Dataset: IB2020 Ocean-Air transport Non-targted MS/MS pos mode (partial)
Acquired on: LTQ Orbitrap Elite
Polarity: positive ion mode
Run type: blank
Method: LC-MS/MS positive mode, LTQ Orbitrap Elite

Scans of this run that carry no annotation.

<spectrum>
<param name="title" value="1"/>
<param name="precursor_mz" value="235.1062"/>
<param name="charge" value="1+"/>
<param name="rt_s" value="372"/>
<mzs>111.053 151.039 235.105</mzs>
<intensities>19 47 100</intensities>
</spectrum>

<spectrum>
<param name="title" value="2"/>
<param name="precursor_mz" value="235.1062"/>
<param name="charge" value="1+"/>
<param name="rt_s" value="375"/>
<mzs>111.053 151.039 235.106</mzs>
<intensities>15 49 100</intensities>
</spectrum>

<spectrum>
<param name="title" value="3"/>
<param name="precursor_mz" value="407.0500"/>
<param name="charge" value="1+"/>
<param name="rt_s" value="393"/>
<mzs>99.889 119.884 198.862 241.105 265.048 302.689 320.202 325.125 368.431 407.049</mzs>
<intensities>3 4 3 12 4 4 4 4 3 100</intensities>
</spectrum>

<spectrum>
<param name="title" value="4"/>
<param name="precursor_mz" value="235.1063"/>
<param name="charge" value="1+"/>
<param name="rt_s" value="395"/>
<mzs>111.053 151.039 235.106</mzs>
<intensities>19 53 100</intensities>
</spectrum>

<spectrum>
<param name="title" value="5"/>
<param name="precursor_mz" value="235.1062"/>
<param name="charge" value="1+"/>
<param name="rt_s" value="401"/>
<mzs>111.053 151.039 211.147 229.926 235.106</mzs>
<intensities>18 52 2 2 100</intensities>
</spectrum>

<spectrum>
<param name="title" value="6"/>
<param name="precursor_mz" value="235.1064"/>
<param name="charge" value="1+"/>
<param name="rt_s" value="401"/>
<mzs>111.053 151.039 235.106</mzs>
<intensities>17 44 100</intensities>
</spectrum>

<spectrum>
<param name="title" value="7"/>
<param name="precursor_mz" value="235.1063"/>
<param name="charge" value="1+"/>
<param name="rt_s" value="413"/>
<mzs>111.053 151.039 235.106</mzs>
<intensities>17 44 100</intensities>
</spectrum>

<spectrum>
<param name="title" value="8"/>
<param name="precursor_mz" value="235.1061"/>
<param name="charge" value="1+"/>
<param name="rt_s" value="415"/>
<mzs>111.053 151.039 235.106</mzs>
<intensities>17 43 100</intensities>
</spectrum>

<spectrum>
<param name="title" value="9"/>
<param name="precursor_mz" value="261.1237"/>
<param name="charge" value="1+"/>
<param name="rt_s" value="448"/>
<mzs>55.026 59.932 60.017 63.026 86.036 140.976 161.108 188.095 189.102 189.888 217.134 233.094 234.749</mzs>
<intensities>4 5 6 5 6 6 8 6 100 5 45 13 6</intensities>
</spectrum>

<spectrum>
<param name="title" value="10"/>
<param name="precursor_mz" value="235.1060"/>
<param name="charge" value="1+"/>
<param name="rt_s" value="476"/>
<mzs>111.053 151.039 235.105</mzs>
<intensities>15 46 100</intensities>
</spectrum>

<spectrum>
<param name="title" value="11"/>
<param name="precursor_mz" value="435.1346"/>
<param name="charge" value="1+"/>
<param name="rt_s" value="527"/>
<mzs>66.049 100.866 149.988 160.906 205.157 240.772 289.216 389.108 394.116 407.119 412.123 423.669 430.134 435.139</mzs>
<intensities>6 6 7 6 6 6 10 15 9 62 100 6 93 13</intensities>
</spectrum>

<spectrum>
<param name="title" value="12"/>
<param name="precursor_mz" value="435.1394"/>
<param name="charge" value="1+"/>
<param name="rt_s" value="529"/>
<mzs>52.918 150.808 152.972 233.058 369.080 380.366 389.105 394.112 407.118 412.124 430.134</mzs>
<intensities>5 5 5 5 10 6 15 9 67 100 95</intensities>
</spectrum>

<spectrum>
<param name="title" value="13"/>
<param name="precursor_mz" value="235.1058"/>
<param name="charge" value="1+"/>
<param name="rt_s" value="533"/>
<mzs>111.053 151.039 152.042 235.106</mzs>
<intensities>20 52 3 100</intensities>
</spectrum>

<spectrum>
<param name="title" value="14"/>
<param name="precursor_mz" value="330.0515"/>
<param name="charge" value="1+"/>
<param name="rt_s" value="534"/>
<mzs>289.023 307.035 325.046 330.051</mzs>
<intensities>4 75 100 15</intensities>
</spectrum>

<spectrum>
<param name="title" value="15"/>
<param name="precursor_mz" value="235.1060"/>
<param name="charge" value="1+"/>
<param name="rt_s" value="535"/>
<mzs>111.053 151.039 235.106</mzs>
<intensities>16 44 100</intensities>
</spectrum>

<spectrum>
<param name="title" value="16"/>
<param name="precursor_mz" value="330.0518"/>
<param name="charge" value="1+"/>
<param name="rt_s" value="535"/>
<mzs>289.022 307.035 325.046 330.051</mzs>
<intensities>4 62 100 14</intensities>
</spectrum>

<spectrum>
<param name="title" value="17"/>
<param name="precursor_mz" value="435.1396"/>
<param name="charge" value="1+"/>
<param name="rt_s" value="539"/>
<mzs>369.081 389.107 394.111 407.118 412.123 430.134 435.139</mzs>
<intensities>4 20 11 73 100 79 13</intensities>
</spectrum>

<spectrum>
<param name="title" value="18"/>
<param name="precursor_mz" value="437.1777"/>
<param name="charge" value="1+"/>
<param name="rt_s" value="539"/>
<mzs>191.036 207.031 232.076 233.083 246.091 247.099 274.123 334.167 352.180 391.103 396.111 409.117 414.123 432.134</mzs>
<intensities>7 6 14 33 14 6 6 26 5 7 7 25 49 100</intensities>
</spectrum>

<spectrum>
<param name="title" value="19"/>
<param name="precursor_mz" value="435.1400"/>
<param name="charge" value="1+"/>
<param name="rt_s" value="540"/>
<mzs>369.082 389.107 394.111 407.118 412.124 430.134 435.140</mzs>
<intensities>11 24 7 100 62 49 7</intensities>
</spectrum>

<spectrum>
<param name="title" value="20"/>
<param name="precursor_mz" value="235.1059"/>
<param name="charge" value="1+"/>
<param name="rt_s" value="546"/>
<mzs>111.053 151.039 235.106</mzs>
<intensities>15 44 100</intensities>
</spectrum>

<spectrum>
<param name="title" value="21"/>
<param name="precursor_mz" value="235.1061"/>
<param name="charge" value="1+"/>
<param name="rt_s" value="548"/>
<mzs>111.053 151.039 235.106</mzs>
<intensities>16 45 100</intensities>
</spectrum>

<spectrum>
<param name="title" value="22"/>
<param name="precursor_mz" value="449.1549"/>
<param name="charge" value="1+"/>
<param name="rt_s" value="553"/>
<mzs>268.263 277.891 289.797 299.004 335.124 379.004 383.099 403.124 408.136 421.133 426.138 427.740 444.150 449.152</mzs>
<intensities>10 7 7 10 54 8 15 12 11 85 100 8 97 12</intensities>
</spectrum>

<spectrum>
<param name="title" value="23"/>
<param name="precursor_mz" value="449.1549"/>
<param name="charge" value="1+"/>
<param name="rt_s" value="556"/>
<mzs>102.975 194.238 206.986 262.234 289.858 379.334 383.097 403.122 408.130 421.134 426.139 438.430 444.150 449.153</mzs>
<intensities>4 4 4 4 4 4 9 23 14 100 97 4 91 14</intensities>
</spectrum>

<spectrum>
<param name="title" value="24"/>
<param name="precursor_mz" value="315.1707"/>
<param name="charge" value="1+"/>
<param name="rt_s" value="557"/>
<mzs>114.961 153.102 154.108 155.112 170.086 171.089 186.165 315.171</mzs>
<intensities>5 4 49 4 91 7 4 100</intensities>
</spectrum>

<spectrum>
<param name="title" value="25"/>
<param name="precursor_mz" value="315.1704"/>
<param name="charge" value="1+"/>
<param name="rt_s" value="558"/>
<mzs>114.961 153.102 154.108 155.112 170.085 171.089 186.165 315.170</mzs>
<intensities>3 3 37 2 69 4 3 100</intensities>
</spectrum>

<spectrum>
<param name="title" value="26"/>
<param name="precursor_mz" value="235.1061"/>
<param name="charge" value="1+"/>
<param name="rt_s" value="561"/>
<mzs>111.053 151.039 235.106</mzs>
<intensities>17 47 100</intensities>
</spectrum>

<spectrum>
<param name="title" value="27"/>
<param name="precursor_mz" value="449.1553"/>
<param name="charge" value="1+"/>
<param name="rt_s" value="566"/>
<mzs>383.097 385.109 403.122 408.126 421.134 426.139 444.149 449.154</mzs>
<intensities>7 3 22 13 89 100 84 14</intensities>
</spectrum>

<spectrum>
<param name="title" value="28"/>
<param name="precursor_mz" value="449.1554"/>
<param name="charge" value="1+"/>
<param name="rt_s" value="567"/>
<mzs>365.086 383.097 403.122 408.126 421.134 426.139 444.150 449.154</mzs>
<intensities>3 11 23 8 100 60 50 8</intensities>
</spectrum>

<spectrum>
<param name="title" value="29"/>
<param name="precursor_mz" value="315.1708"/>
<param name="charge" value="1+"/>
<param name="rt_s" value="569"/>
<mzs>114.961 153.102 154.108 170.085 181.086 186.165 315.171</mzs>
<intensities>2 3 32 63 2 3 100</intensities>
</spectrum>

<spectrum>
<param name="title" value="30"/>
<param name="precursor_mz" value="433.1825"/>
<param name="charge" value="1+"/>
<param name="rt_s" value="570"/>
<mzs>70.878 77.064 92.077 138.836 149.854 152.938 281.937 345.278 346.890 367.201 392.229 405.161 415.271 423.173</mzs>
<intensities>10 13 13 19 10 14 12 24 11 11 20 66 100 54</intensities>
</spectrum>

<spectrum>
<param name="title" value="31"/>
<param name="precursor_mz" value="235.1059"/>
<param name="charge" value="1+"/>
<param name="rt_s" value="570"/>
<mzs>111.053 151.039 235.106</mzs>
<intensities>15 46 100</intensities>
</spectrum>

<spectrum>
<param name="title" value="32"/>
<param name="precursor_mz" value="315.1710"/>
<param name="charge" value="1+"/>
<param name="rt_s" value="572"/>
<mzs>114.961 153.102 154.108 170.085 181.086 186.165 315.170</mzs>
<intensities>2 3 33 63 2 3 100</intensities>
</spectrum>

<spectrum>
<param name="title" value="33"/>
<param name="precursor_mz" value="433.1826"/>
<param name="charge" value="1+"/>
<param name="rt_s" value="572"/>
<mzs>105.033 110.085 119.085 163.075 226.978 330.281 345.275 370.935 385.193 388.975 403.192 405.158 415.272 423.170</mzs>
<intensities>22 9 17 38 10 11 23 10 11 10 11 36 100 20</intensities>
</spectrum>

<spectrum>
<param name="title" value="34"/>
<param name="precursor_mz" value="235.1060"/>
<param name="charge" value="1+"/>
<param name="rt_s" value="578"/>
<mzs>111.053 151.039 235.106</mzs>
<intensities>16 48 100</intensities>
</spectrum>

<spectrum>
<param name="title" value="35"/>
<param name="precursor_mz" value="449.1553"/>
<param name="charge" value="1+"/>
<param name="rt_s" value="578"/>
<mzs>367.098 383.097 385.112 403.123 421.134 426.138 444.152</mzs>
<intensities>4 14 5 34 100 13 11</intensities>
</spectrum>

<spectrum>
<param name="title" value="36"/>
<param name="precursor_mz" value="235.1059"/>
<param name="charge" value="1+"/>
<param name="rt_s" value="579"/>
<mzs>111.053 151.039 235.106</mzs>
<intensities>15 45 100</intensities>
</spectrum>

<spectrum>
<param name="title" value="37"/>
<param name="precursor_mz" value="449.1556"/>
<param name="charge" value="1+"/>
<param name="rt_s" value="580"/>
<mzs>367.105 383.097 385.117 389.098 403.122 421.134 426.140 444.152 449.153</mzs>
<intensities>6 15 4 5 34 100 16 9 12</intensities>
</spectrum>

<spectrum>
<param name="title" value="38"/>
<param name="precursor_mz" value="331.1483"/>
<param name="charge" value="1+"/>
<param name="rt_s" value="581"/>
<mzs>114.961 145.990 148.023 153.102 154.108 164.001 165.008 170.085 179.053 186.165 202.142 234.114 331.148</mzs>
<intensities>2 17 2 2 28 54 3 38 38 37 64 10 100</intensities>
</spectrum>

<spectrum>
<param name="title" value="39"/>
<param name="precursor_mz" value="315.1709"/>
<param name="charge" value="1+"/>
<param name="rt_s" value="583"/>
<mzs>114.961 153.102 154.108 170.085 186.164 283.112 315.170</mzs>
<intensities>2 3 33 64 3 2 100</intensities>
</spectrum>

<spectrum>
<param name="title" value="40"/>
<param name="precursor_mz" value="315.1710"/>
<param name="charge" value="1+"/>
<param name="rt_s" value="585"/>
<mzs>114.961 153.102 154.108 170.085 186.164 315.170</mzs>
<intensities>3 3 32 64 3 100</intensities>
</spectrum>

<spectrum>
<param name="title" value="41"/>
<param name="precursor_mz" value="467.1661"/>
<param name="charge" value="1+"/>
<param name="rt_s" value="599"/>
<mzs>133.064 193.031 207.047 248.085 249.094 262.102 263.109 276.117 302.998 304.148 383.099 439.145 444.150 462.161</mzs>
<intensities>26 9 11 35 29 42 19 9 9 17 10 40 23 100</intensities>
</spectrum>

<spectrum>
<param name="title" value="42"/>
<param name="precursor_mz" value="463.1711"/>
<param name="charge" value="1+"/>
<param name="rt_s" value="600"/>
<mzs>349.270 397.112 399.123 417.138 422.140 435.149 440.154 458.165</mzs>
<intensities>4 12 3 25 5 100 35 34</intensities>
</spectrum>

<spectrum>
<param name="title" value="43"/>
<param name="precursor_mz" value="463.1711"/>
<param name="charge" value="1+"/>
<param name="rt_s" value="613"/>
<mzs>381.114 397.112 399.127 417.138 435.149 440.154 458.165</mzs>
<intensities>5 15 9 52 100 12 6</intensities>
</spectrum>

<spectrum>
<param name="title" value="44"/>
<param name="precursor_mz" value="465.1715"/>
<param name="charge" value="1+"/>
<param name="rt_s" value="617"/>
<mzs>204.043 205.053 218.059 285.010 297.009 299.026 311.023 325.040 339.058 353.071 381.102 437.149 447.235 455.163</mzs>
<intensities>26 15 38 19 37 19 19 22 18 13 31 100 39 14</intensities>
</spectrum>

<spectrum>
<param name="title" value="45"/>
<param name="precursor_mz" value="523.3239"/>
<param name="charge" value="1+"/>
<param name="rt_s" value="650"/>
<mzs>159.068 181.047 305.245 365.266 366.270 381.299 382.303 403.281 404.285 463.302 464.306</mzs>
<intensities>5 6 3 27 5 18 4 19 4 100 24</intensities>
</spectrum>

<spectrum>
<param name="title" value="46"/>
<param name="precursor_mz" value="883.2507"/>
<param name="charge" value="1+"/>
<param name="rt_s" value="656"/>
<mzs>117.036 147.167 164.921 228.999 234.136 237.118 283.925 298.698 354.665 430.166 528.770 560.675 660.405 851.040</mzs>
<intensities>87 88 90 89 89 87 87 86 88 100 91 93 88 97</intensities>
</spectrum>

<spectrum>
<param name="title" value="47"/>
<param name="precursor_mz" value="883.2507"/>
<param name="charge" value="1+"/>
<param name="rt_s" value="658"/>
<mzs>60.073 75.065 112.900 127.124 166.085 180.172 226.807 349.930 425.339 427.841 611.788 636.555 663.312 665.496</mzs>
<intensities>72 72 75 84 63 69 76 72 63 70 100 69 71 76</intensities>
</spectrum>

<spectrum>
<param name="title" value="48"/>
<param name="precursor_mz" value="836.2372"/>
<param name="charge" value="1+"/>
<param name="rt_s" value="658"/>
<mzs>91.057 167.055 225.042 239.095 240.095 241.092 299.061 300.062 301.059 355.069 356.070 357.067 358.067 361.025</mzs>
<intensities>48 81 32 89 40 58 91 57 98 52 58 100 38 55</intensities>
</spectrum>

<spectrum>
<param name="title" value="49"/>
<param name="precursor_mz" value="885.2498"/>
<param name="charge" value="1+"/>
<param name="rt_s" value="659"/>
<mzs>59.985 95.971 106.140 136.995 153.088 170.981 179.152 218.125 247.182 257.250 477.113 491.565 862.413 878.341</mzs>
<intensities>76 99 82 81 87 88 76 89 81 78 91 81 98 100</intensities>
</spectrum>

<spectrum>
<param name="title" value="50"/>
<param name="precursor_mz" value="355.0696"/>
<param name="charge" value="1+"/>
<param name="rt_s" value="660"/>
<mzs>73.048 91.057 109.068 114.073 268.978 285.009 286.988 303.020 304.999 339.036 355.070</mzs>
<intensities>7 100 4 15 36 82 24 49 5 3 87</intensities>
</spectrum>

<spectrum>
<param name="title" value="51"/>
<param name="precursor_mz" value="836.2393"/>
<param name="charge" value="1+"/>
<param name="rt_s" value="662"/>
<mzs>91.057 167.055 225.043 239.095 240.095 241.092 299.061 300.062 301.059 355.070 356.070 357.068 358.068 361.026</mzs>
<intensities>42 67 33 80 46 55 84 56 94 47 48 100 38 47</intensities>
</spectrum>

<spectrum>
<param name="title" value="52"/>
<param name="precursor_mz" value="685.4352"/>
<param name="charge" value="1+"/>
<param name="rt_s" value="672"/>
<mzs>670.412 685.435</mzs>
<intensities>1 100</intensities>
</spectrum>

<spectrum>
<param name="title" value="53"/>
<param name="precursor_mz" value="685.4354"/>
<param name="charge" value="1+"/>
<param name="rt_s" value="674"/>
<mzs>670.407 685.435</mzs>
<intensities>1 100</intensities>
</spectrum>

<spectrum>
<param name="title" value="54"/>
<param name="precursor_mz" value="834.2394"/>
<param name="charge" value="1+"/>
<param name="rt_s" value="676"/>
<mzs>91.057 167.055 225.042 239.095 240.095 285.009 299.061 300.061 301.059 355.069 356.070 357.067 359.028 361.026</mzs>
<intensities>26 52 25 85 21 21 100 35 39 86 40 56 40 27</intensities>
</spectrum>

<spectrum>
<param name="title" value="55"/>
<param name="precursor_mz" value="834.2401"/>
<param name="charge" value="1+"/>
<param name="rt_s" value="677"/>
<mzs>91.057 167.055 225.042 239.095 240.096 285.009 299.061 300.062 301.059 355.069 356.070 357.067 359.028 361.026</mzs>
<intensities>26 60 32 79 23 22 100 37 43 80 41 63 45 33</intensities>
</spectrum>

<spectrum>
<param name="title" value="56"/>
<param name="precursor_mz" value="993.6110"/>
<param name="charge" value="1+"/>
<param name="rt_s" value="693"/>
<mzs>129.054 201.112 310.675 313.235 481.275 482.275 535.321 536.322 589.409 681.379 682.373 735.417 736.424 993.608</mzs>
<intensities>3 3 2 8 15 5 17 4 2 11 4 6 3 100</intensities>
</spectrum>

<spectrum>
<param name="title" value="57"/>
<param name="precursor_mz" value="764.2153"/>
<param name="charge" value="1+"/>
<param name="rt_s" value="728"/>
<mzs>91.057 167.055 169.052 239.094 240.095 241.092 299.062 300.062 301.059 302.059 303.057 361.026 362.026 363.024</mzs>
<intensities>30 47 37 21 20 32 34 40 100 44 42 67 39 52</intensities>
</spectrum>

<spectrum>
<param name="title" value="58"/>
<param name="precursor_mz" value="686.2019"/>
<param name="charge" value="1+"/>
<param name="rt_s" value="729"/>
<mzs>91.057 167.055 225.043 239.095 240.095 241.091 299.061 301.059 355.069 356.070 357.067 359.028 360.028 361.026</mzs>
<intensities>47 37 30 42 13 15 28 14 32 16 30 88 46 100</intensities>
</spectrum>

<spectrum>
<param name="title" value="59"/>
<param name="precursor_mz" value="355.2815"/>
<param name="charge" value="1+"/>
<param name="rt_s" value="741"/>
<mzs>73.047 90.977 91.057 109.068 114.073 142.938 268.978 285.009 286.988 303.020 305.001 355.281</mzs>
<intensities>1 1 18 1 3 1 6 14 4 10 1 100</intensities>
</spectrum>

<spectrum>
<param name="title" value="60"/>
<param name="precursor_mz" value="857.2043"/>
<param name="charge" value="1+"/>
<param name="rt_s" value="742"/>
<mzs>54.934 95.088 136.001 145.841 149.008 230.812 331.986 339.797 371.221 469.710 566.599 612.572 716.448 857.202</mzs>
<intensities>2 2 2 2 2 2 2 2 2 2 2 2 2 100</intensities>
</spectrum>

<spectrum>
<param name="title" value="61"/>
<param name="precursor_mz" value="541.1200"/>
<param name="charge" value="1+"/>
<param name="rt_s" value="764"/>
<mzs>141.010 165.172 167.828 172.895 183.925 199.052 234.890 261.031 312.176 324.999 351.862 430.280 474.416 541.120</mzs>
<intensities>6 5 5 5 6 6 5 5 6 5 5 5 5 100</intensities>
</spectrum>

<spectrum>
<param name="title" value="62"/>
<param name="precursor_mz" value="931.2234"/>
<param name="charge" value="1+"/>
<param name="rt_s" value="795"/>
<mzs>103.006 190.235 204.818 305.948 310.986 389.828 474.309 555.091 566.891 576.598 661.595 724.087 754.044 931.221</mzs>
<intensities>3 3 3 3 3 3 3 5 3 3 3 3 3 100</intensities>
</spectrum>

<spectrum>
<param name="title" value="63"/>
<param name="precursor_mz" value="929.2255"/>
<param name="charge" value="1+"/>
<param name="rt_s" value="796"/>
<mzs>62.927 104.856 140.015 321.199 348.220 351.724 470.022 523.759 542.511 636.916 666.241 824.273 918.901 929.221</mzs>
<intensities>5 5 5 5 5 5 5 5 5 5 5 5 5 100</intensities>
</spectrum>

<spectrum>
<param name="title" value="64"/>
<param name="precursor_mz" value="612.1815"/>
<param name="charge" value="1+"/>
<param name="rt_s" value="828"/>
<mzs>91.057 167.055 239.095 240.095 241.092 285.009 299.061 300.061 301.059 355.069 356.070 357.067 375.078 420.993</mzs>
<intensities>38 30 52 17 24 21 37 16 32 59 38 100 18 17</intensities>
</spectrum>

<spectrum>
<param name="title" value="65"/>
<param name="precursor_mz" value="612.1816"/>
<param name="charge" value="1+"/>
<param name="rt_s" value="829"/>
<mzs>91.057 167.055 239.095 241.092 285.009 287.009 299.061 300.061 301.059 355.069 356.070 357.067 375.078 420.993</mzs>
<intensities>41 30 53 26 18 16 36 16 34 62 34 100 21 16</intensities>
</spectrum>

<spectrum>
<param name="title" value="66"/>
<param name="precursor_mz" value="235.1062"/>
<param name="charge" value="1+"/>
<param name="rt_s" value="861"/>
<mzs>111.053 113.964 131.974 151.039 229.928 235.106</mzs>
<intensities>17 2 3 47 2 100</intensities>
</spectrum>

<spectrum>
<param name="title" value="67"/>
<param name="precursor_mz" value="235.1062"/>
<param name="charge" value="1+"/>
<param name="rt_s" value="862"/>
<mzs>111.053 113.964 131.974 151.039 235.106</mzs>
<intensities>16 2 3 48 100</intensities>
</spectrum>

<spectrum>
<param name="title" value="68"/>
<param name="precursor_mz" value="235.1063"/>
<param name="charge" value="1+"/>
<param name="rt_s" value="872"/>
<mzs>111.053 131.974 151.039 235.106</mzs>
<intensities>17 2 48 100</intensities>
</spectrum>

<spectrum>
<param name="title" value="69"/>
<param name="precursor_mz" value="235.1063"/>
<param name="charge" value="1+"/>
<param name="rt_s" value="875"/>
<mzs>111.053 131.973 151.039 229.928 235.106</mzs>
<intensities>16 2 45 1 100</intensities>
</spectrum>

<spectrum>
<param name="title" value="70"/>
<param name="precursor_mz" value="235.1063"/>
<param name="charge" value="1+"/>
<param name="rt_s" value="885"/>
<mzs>111.053 131.974 151.039 229.928 235.106</mzs>
<intensities>15 2 47 2 100</intensities>
</spectrum>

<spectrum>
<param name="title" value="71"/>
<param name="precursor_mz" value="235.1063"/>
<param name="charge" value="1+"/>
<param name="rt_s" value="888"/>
<mzs>111.053 151.039 229.927 235.106</mzs>
<intensities>18 51 2 100</intensities>
</spectrum>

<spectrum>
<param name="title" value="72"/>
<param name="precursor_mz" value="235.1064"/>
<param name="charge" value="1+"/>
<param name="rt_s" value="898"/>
<mzs>111.053 151.039 235.106</mzs>
<intensities>15 45 100</intensities>
</spectrum>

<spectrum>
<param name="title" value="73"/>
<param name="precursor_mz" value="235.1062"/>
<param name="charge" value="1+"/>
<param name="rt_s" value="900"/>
<mzs>111.053 151.039 235.106</mzs>
<intensities>16 45 100</intensities>
</spectrum>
